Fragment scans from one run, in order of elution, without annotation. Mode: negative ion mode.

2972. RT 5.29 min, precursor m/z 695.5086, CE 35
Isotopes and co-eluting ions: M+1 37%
strong (>30%): 219.2786 319.3660 380.3071 384.7496 435.1728 545.2847

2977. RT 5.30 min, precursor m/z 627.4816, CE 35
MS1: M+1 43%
strong (>30%): 87.0525 91.9804 113.1047 138.1307 174.1628 472.4808 570.4658

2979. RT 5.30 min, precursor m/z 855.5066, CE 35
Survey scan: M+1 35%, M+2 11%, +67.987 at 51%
strong (>30%): 112.9849 659.5114
medium (5-30%): 124.8427 213.2703 223.1354 267.3247 275.1871 413.4977 457.7969

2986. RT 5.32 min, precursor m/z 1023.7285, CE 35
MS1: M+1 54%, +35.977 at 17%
strong (>30%): 131.1229 131.8638 263.2339 281.2472 293.2108 295.2261 306.7910 933.6700

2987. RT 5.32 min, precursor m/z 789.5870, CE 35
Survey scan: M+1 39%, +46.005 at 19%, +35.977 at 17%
strong (>30%): 789.5852
medium (5-30%): 111.0809 112.9850 124.8785 128.8945 170.9558 173.0807 179.8427 206.0957 253.2159 279.2307 281.2462 295.2277 379.0234 407.4459 525.3394 781.9171
weak (<5%): 98.1050

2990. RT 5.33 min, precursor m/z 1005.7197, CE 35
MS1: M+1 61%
strong (>30%): 256.9542 281.2472 297.2394 544.4165 565.9832 753.6530 866.7072

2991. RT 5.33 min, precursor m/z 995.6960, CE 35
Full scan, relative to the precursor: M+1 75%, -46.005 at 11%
strong (>30%): 255.2315 270.3026 373.0139 502.0058 737.1434 756.2021

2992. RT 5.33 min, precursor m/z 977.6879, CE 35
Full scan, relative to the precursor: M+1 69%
strong (>30%): 125.0099 133.1337 140.9821 160.0666 165.0777 171.8207 176.9181 255.2317 297.8739 305.7376 345.0134 522.7245 679.8087 913.6662

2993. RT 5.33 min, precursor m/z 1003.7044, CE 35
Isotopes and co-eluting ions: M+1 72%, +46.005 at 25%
strong (>30%): 122.1623 138.1133 201.8881 245.2086 281.2473 289.1884 295.2265 306.0887 456.8187 622.8398 633.0635
medium (5-30%): 102.9341

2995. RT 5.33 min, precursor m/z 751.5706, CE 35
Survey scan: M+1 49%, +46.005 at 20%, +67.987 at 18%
strong (>30%): 751.5687
medium (5-30%): 102.8833 114.9893 153.8314 160.9337 199.8476 200.9899 219.9152 239.7918 255.2322 277.0600 291.2458 293.7955 313.1759 349.3093 356.1236 373.2745

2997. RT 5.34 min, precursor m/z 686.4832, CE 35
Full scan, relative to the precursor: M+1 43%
strong (>30%): 508.3243 640.4206
medium (5-30%): 80.0150 112.9849 180.0571 480.2962 542.3179 586.7739

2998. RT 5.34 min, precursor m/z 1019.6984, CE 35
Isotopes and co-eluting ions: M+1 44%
strong (>30%): 106.8819 136.8944 153.0225 157.0462 164.0709 177.1943 184.0844 184.7942 202.1347 281.2474 290.8802 422.0161 468.6827 480.9984

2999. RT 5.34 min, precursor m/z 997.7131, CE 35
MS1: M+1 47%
strong (>30%): 116.1218 187.8403 224.8308 255.2316 266.1848 290.2901 291.9755 778.7455 914.4864 964.5511
medium (5-30%): 102.9704

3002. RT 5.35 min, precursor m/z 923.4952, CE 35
strong (>30%): 112.9848 122.8484 163.0354 215.8335 230.0525 373.7613
medium (5-30%): 102.1357 104.1230 121.1640 133.9200

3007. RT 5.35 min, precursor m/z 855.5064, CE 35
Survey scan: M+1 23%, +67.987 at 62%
strong (>30%): 112.9848 176.0209 215.0574 373.9070 394.4089 435.3434 450.8308 485.4532 560.8134 593.9199 659.5084

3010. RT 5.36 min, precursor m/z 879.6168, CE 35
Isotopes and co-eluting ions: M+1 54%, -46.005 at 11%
strong (>30%): 99.8613 99.8827 102.0471 104.1313 112.9847 131.8306 146.0197 204.8185 247.0553 255.2314 384.9434 517.7421 743.6003

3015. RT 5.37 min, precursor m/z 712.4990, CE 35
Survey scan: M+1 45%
strong (>30%): 151.0087 203.0930 461.1023 485.2519 605.5535 606.9935

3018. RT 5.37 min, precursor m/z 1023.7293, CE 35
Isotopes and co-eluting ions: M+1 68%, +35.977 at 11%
strong (>30%): 106.0776 151.9107 162.9958 256.8758 282.0421 295.2262 301.2470 354.6997 377.8931 384.7712 397.4079 820.9667 924.4719

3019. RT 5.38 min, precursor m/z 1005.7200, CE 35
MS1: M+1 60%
strong (>30%): 148.1563 158.8092 172.9577 279.2317 281.2469 397.7104 436.0348 528.1768 575.9518 817.5659 882.0546

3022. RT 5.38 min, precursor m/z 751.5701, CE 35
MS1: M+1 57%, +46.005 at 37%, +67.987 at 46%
strong (>30%): 751.5682
medium (5-30%): 112.9849 220.0276 245.9176 255.2312 285.0539 474.0391 515.3116 548.5876

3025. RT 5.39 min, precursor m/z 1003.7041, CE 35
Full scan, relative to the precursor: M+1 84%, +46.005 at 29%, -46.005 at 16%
strong (>30%): 108.1475 208.0846 215.0648 232.0695 281.2479 330.9070 360.1066 513.3932 535.4537 597.3961 673.2697 873.2165

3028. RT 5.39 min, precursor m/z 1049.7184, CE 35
strong (>30%): 145.0750 147.9158 167.1925 324.8734 385.0593 664.2949 859.1094 874.6264 907.2743 915.6651 959.6816

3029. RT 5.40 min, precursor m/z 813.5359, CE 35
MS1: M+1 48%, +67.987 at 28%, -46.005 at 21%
strong (>30%): 112.9848 403.3721 685.5253
medium (5-30%): 100.9329 103.9480 136.8415

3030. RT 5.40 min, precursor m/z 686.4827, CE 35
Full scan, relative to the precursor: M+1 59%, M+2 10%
strong (>30%): 185.9968 228.8368 248.2450 480.2950 508.3240 592.7318 640.4205
medium (5-30%): 151.9049

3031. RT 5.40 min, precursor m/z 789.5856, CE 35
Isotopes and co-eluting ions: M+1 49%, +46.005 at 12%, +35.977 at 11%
strong (>30%): 789.5836
medium (5-30%): 103.0798 113.9744 181.1227 194.0397 253.2160 260.8476 281.2466 305.7486 335.3755 504.7763 511.3613 525.3387 579.2779 708.6339 781.9505

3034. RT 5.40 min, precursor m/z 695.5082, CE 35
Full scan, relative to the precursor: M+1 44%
strong (>30%): 281.2469 293.2103
medium (5-30%): 118.9014 185.8998 194.0246 272.0344 347.6643 371.8831 460.4831 500.0031

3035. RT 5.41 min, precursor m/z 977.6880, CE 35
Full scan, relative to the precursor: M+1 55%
strong (>30%): 116.8668 128.8561 150.1082 253.2157 265.0596 364.3343 378.3505 430.7438

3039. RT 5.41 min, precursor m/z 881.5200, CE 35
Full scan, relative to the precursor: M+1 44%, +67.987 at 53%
strong (>30%): 112.9849 281.9819 544.1875 551.9509 589.9325 685.5259
medium (5-30%): 123.1185 312.1813 487.1855 693.1401

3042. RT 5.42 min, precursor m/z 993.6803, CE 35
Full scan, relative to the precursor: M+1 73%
strong (>30%): 119.9766 129.1328 179.9770 238.2169 253.2157 253.8402 255.2324 266.0585 483.4708 619.1033 816.0244 906.9907

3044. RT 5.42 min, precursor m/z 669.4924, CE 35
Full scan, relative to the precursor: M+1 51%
strong (>30%): 255.2318 293.2106
medium (5-30%): 123.0563 152.1842 175.7935 181.8695 204.9660 325.0891 475.2757

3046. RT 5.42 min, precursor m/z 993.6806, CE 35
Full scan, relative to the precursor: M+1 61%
strong (>30%): 187.0149 255.2317 265.0323 319.3941 392.3648
medium (5-30%): 101.9480

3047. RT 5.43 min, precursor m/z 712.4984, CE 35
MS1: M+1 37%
strong (>30%): 101.1317 178.0535 257.9540 374.7088 376.3660 412.9169 528.7041 554.5335 643.3217 655.9902

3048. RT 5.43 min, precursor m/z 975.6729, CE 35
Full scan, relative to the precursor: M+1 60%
strong (>30%): 226.0374 255.2316 580.5825 608.6359 668.2672 669.7723
medium (5-30%): 99.9763 118.8846 132.1666

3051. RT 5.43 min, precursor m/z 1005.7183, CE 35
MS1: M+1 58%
strong (>30%): 128.1296 151.8330 161.8567 251.8906 257.9407 279.2305 281.2473 350.0146 661.3815

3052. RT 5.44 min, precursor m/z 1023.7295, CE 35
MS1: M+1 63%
strong (>30%): 130.1031 160.9140 184.9885 200.9100 281.2476 293.2112 295.2259 307.8790 355.7580 529.5156 583.7331 611.9943 708.3671
medium (5-30%): 105.9926 113.1104

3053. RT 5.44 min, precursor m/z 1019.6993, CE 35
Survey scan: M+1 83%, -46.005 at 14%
strong (>30%): 162.1974 240.2234 279.2319 281.2475 320.9216 547.1268

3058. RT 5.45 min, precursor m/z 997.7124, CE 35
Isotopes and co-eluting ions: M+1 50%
strong (>30%): 132.0256 248.2512 255.2309 265.1357 293.9704 297.2417 382.7335 454.5431 639.9347 690.6248 815.5045 819.5773 904.6962

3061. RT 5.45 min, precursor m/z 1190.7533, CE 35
strong (>30%): 221.1535 660.5555 774.0138 915.5955 969.6080 1118.3000
medium (5-30%): 145.1670 157.9567 190.8070 211.0060 255.7125 437.8478 497.1591 501.3506 510.5995 814.7009 873.1830 984.2254

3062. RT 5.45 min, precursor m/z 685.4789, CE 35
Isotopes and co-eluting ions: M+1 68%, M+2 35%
strong (>30%): 89.8957 112.9847 167.8733 170.8288 209.8605 506.3214 507.3172 618.7509 639.4181

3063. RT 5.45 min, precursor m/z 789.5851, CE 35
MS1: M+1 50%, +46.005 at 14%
strong (>30%): 789.5859
medium (5-30%): 139.0063 179.1067 181.1227 197.1171 227.2008 253.2158 274.2133 281.2471 449.3276 529.8233 553.3712 556.2092
weak (<5%): 312.6919 431.9514 446.3404 477.2619 522.5313

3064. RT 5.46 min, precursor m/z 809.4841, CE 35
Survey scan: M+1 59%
strong (>30%): 100.9329 115.9200 158.9744 763.5709
medium (5-30%): 111.0808 140.9916 179.0680 255.2300 443.3474 542.7012 589.9775 728.7550

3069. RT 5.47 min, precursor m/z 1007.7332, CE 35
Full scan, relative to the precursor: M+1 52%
strong (>30%): 103.9063 139.8868 143.0440 146.8387 180.1058 180.1139 186.1188 281.2467 494.1644 497.0192 711.4832 812.9553 915.7076 988.8989 995.9379

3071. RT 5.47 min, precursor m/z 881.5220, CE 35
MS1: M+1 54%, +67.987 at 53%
strong (>30%): 112.9849 280.7535 380.0977 578.3284 685.5273 746.4931
medium (5-30%): 97.9319 99.0181 115.0112 118.9826 144.0626 161.1705 170.1406

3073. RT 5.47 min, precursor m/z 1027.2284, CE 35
strong (>30%): 119.0297 129.1338 165.0397 165.1289 206.9083 208.1218 212.7702 219.8326 223.0267 284.1435 330.2939 338.1936 371.0605 487.2795 604.2610 728.0515 852.3422

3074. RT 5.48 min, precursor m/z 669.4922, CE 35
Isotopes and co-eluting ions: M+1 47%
strong (>30%): 255.2318 293.2111
medium (5-30%): 95.1085 134.0626 138.8561 188.7799 221.0666 302.7727 309.3762 312.8732 366.3182 374.7630 442.3672 482.4396

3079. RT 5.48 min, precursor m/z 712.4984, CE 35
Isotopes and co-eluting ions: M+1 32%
strong (>30%): 90.9849 296.7619 355.2374 464.1241 537.1467 690.3832

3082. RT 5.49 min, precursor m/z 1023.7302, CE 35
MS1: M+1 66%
strong (>30%): 195.1848 242.9667 281.2476 295.2261 628.7831 741.8267 967.7061
medium (5-30%): 101.0752 108.0125 146.9787 166.1058 183.1093

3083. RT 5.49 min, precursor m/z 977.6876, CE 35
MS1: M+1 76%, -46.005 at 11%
strong (>30%): 124.0288 139.9357 142.9573 190.8010 231.8581 255.2318 295.2259 422.4130 505.9589 595.0165 771.6971 826.2723 934.1779

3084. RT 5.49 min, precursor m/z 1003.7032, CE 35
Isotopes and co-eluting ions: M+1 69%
strong (>30%): 117.9039 172.0520 255.2314 255.9638 279.2323 281.2465 389.0305 528.1178 593.5178 896.3687

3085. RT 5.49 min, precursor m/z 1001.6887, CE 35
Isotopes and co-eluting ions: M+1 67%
strong (>30%): 281.2475 352.7153 393.4520 467.6700 508.4590 585.6989 668.7311 937.6714
medium (5-30%): 124.1461 125.0016 171.0137 188.9247

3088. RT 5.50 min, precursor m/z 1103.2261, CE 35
strong (>30%): 117.9869 213.0190 219.9782 348.0474 518.3424 552.3396 574.5486 939.4893 1065.3843

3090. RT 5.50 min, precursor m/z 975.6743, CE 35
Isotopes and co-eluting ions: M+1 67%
strong (>30%): 144.9881 203.9493 253.2149 255.2316 259.2885 281.2482 295.2251 386.8517 452.8341 742.2393 911.6627
medium (5-30%): 98.0853 103.9913

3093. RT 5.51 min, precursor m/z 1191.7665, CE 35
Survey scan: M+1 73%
strong (>30%): 111.8565 120.0152 125.0998 145.9555 171.8816 214.8389 360.8278 426.8081 428.3100 825.0212 897.0919 915.5979 969.6044

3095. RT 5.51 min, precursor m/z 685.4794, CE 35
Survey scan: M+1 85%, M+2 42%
strong (>30%): 112.9847 183.8701 436.8067 461.1904 507.3193 532.6030 589.9765 639.4172 678.3868

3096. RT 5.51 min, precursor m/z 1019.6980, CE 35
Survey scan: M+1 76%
strong (>30%): 196.7710 224.9091 247.9967 279.2311 281.2473 326.6692 378.3517 435.1334 491.8024 568.6663 645.9605 827.1025
medium (5-30%): 102.0423 108.8816 111.1221

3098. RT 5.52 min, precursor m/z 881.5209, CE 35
strong (>30%): 91.9132 96.8642 112.9851 121.1503 167.2096 199.9275 224.0421 449.1643 846.0562

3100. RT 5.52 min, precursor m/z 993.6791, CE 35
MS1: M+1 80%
strong (>30%): 120.9519 223.9928 253.2159 255.2303 293.2122 304.8301 383.6724 576.0326 661.1395 727.3361

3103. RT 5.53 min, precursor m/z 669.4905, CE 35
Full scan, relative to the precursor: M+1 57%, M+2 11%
strong (>30%): 255.2319 340.0037 570.1403 593.3032

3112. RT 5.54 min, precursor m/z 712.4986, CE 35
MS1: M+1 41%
strong (>30%): 161.1947 195.1131 213.8638 230.7369 301.2645 435.4035

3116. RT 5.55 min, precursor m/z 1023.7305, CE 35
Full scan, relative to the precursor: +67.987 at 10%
strong (>30%): 118.9233 134.8505 144.0439 170.8610 181.1095 184.9040 281.2470 295.2254 297.2422 309.2343 318.3028 648.2571 735.8015 1011.6627

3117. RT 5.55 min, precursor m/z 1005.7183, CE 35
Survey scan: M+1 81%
strong (>30%): 99.9706 101.8652 196.1645 269.8376 281.2467 362.8122 403.4285 412.8360 433.1237 472.1355 632.9619 924.4138

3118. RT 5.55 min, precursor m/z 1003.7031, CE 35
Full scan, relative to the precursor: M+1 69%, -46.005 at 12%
strong (>30%): 129.0769 240.1273 279.2295 281.2470 310.2034 470.3942 529.5007 536.0923 719.4692 828.2006 892.2799 929.3212 966.5248
medium (5-30%): 165.1897

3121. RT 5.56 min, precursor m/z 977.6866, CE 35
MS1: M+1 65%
strong (>30%): 149.9667 173.8536 192.0800 209.1282 255.2311 260.7253 290.0050 370.8532 494.6713 510.0017 577.2321
medium (5-30%): 102.1145 103.1187 103.9991 109.9022 111.9398 125.0015 152.0342

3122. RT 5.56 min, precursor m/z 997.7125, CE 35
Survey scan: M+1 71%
strong (>30%): 209.1170 228.1817 229.0397 253.2155 255.2314 291.1232 293.2108 329.2302 365.1498 439.9491 501.6571 782.8044
medium (5-30%): 98.1357

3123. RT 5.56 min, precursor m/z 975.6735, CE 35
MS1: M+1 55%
strong (>30%): 239.2639 253.2147 255.2312 291.1788 295.2257 360.2616 368.1350 406.9643 833.4719 893.6466
medium (5-30%): 99.9240 127.0568 135.8477 139.1673 284.3574

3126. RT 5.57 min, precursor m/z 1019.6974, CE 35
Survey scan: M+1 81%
strong (>30%): 104.1444 201.9588 279.2308 281.2471 295.2255 390.8460 806.7553 813.8151
medium (5-30%): 108.9428 114.0912

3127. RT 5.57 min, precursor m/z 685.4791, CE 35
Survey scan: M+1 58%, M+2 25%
strong (>30%): 81.0319 88.0135 100.1096 226.0956 507.3175 639.4114

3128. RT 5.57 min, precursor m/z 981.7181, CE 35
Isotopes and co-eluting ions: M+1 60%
strong (>30%): 111.0172 115.9207 130.8403 180.9852 197.0219 255.2315 295.2260 324.7314 465.0067 827.5388

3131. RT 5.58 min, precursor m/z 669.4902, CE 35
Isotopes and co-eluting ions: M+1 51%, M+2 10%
strong (>30%): 120.8548 147.0657 154.8481 265.8140 315.2268 468.8764 494.9330

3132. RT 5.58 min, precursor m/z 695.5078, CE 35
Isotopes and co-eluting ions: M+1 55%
strong (>30%): 281.2469 293.2106
medium (5-30%): 108.8452 450.3979 462.4812 486.7981 622.5540

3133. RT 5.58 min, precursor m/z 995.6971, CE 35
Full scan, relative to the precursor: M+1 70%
strong (>30%): 102.0432 111.9508 162.1756 183.8768 219.9731 228.2851 255.2305 265.1065 288.0065 297.2424 314.3853 439.0042 634.4457 640.6003 715.7084 726.1340 977.1125

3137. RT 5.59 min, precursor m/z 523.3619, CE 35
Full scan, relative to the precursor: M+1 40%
strong (>30%): 173.4046
medium (5-30%): 93.5663 100.6926 103.7127 106.5268 107.4789 258.4095

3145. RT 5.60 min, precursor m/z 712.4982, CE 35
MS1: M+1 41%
strong (>30%): 85.9864 134.1442 134.9906 282.2248 437.7224 438.8124 492.4977 561.0271

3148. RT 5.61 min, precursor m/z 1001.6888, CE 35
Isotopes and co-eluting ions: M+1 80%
strong (>30%): 281.2467 293.2108 295.2260 347.7800 437.7281 480.6815 937.6752
medium (5-30%): 152.0844

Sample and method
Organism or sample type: Homo sapiens
Mass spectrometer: Obitrap ID-X Tribrid
Study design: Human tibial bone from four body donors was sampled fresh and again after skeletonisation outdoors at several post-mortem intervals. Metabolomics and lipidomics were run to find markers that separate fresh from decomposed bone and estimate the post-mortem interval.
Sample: material: tibial bone; decomposition stage: Fresh; method: HILIC, negative ESI, metabolomics; clinical group: deceased body donor; time: 2-10 days (fresh, pre-placement)
Project: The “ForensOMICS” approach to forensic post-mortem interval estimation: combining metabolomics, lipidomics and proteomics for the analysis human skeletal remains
